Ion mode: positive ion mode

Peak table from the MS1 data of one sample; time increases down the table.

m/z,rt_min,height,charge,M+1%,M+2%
484.482,14.75,1.1e1,-,-,-
633.627,14.75,7.6e0,-,-,-
246.895,14.76,1.1e1,-,-,-
560.544,14.76,1.0e1,-,-,-
582.635,14.76,9.1e0,-,-,-
506.267,14.76,8.6e0,-,-,-
154.972,14.76,8.1e0,-,-,-
470.471,14.76,7.7e0,-,-,-
114.021,14.76,1.1e1,-,-,-
496.501,14.77,1.8e1,-,-,-
539.209,14.78,1.7e1,-,-,-
512.528,14.78,1.1e1,-,-,-
312.272,14.78,6.1e0,-,-,-
223.993,14.79,3.0e1,-,-,-
101.971,14.79,9.1e0,-,-,-
103.961,14.79,9.0e0,-,-,-
304.972,14.79,5.9e0,-,-,-
704.687,14.79,5.1e0,-,-,-
533.487,14.79,5.1e0,-,-,-
494.476,14.80,1.9e1,-,-,-
526.555,14.80,1.2e1,-,-,-
495.471,14.80,9.1e0,-,-,-
507.473,14.80,8.1e0,-,-,-
147.958,14.80,7.8e0,-,-,-
207.020,14.80,6.1e0,-,-,-
694.714,14.80,5.1e0,-,-,-
241.890,14.81,2.2e1,-,-,-
636.652,14.81,1.7e1,-,-,-
101.511,14.81,1.4e1,-,-,-
562.542,14.81,1.4e1,-,-,-
110.023,14.81,1.2e1,-,-,-
574.529,14.81,1.0e1,-,-,-
185.991,14.81,9.1e0,-,-,-
484.496,14.82,1.1e1,-,-,-
145.965,14.82,2.8e1,-,-,-
100.015,14.82,2.8e1,-,-,-
602.582,14.82,8.5e0,-,-,-
113.975,14.82,8.1e0,-,-,-
642.616,14.82,6.1e0,-,-,-
508.491,14.83,2.3e1,-,-,-
142.992,14.83,2.1e1,-,-,-
578.583,14.83,1.9e1,-,-,-
137.969,14.83,1.7e1,-,-,-
662.659,14.83,1.1e1,-,-,-
110.020,14.85,1.1e1,-,-,-
511.533,14.85,1.0e1,-,-,-
553.558,14.85,9.6e0,-,-,-
245.887,14.86,3.4e1,-,-,-
574.539,14.86,1.5e1,-,-,-
715.214,14.86,1.2e1,-,-,-
483.487,14.86,8.1e0,-,-,-
188.979,14.86,6.1e0,-,-,-
138.985,14.87,2.2e1,-,-,-
582.585,14.87,1.4e1,-,-,-
466.462,14.87,1.3e1,-,-,-
165.996,14.87,2.1e1,-,-,-
588.560,14.87,1.6e1,-,-,-
579.558,14.87,8.1e0,-,-,-
102.093,14.87,7.1e0,-,-,-
149.024,14.87,5.1e0,-,-,-
524.516,14.88,1.8e1,-,-,-
552.573,14.88,1.5e1,-,-,-
506.481,14.88,1.4e1,-,-,-
680.662,14.88,9.1e0,-,-,-
595.606,14.89,1.3e1,-,-,-
536.516,14.90,2.1e1,-,-,-
464.413,14.90,7.1e0,-,-,-
510.514,14.91,2.8e1,-,-,-
508.491,14.91,2.4e1,-,-,-
526.547,14.91,1.5e1,-,-,-
454.434,14.91,9.1e0,-,-,-
246.896,14.91,8.1e0,-,-,-
102.135,14.92,1.2e1,-,-,-
550.539,14.93,2.2e1,-,-,-
518.490,14.93,1.4e1,-,-,-
142.996,14.93,2.8e1,-,-,-
496.496,14.93,2.4e1,-,-,-
467.286,14.93,1.6e1,-,-,-
117.968,14.93,1.2e1,-,-,-
553.566,14.93,8.1e0,-,-,-
223.999,14.94,3.9e1,-,-,-
548.527,14.94,2.2e1,-,-,-
619.610,14.94,1.4e1,-,-,-
182.200,14.94,1.1e1,-,-,-
591.588,14.94,1.0e1,-,-,-
103.965,14.94,9.1e0,-,-,-
144.994,14.95,2.9e1,-,-,-
241.887,14.95,1.6e1,-,-,-
512.528,14.96,2.0e1,-,-,-
567.573,14.96,1.3e1,-,-,-
639.174,14.96,1.0e1,-,-,-
497.495,14.96,1.0e1,-,-,-
618.594,14.97,1.5e1,-,-,-
131.539,14.97,6.4e0,-,-,-
524.527,14.98,2.5e1,-,-,-
453.799,14.98,2.1e1,-,-,-
636.645,14.98,2.0e1,-,-,-
313.910,14.98,1.8e1,-,-,-
540.560,14.98,2.0e1,-,-,-
146.987,14.98,1.9e1,-,-,-
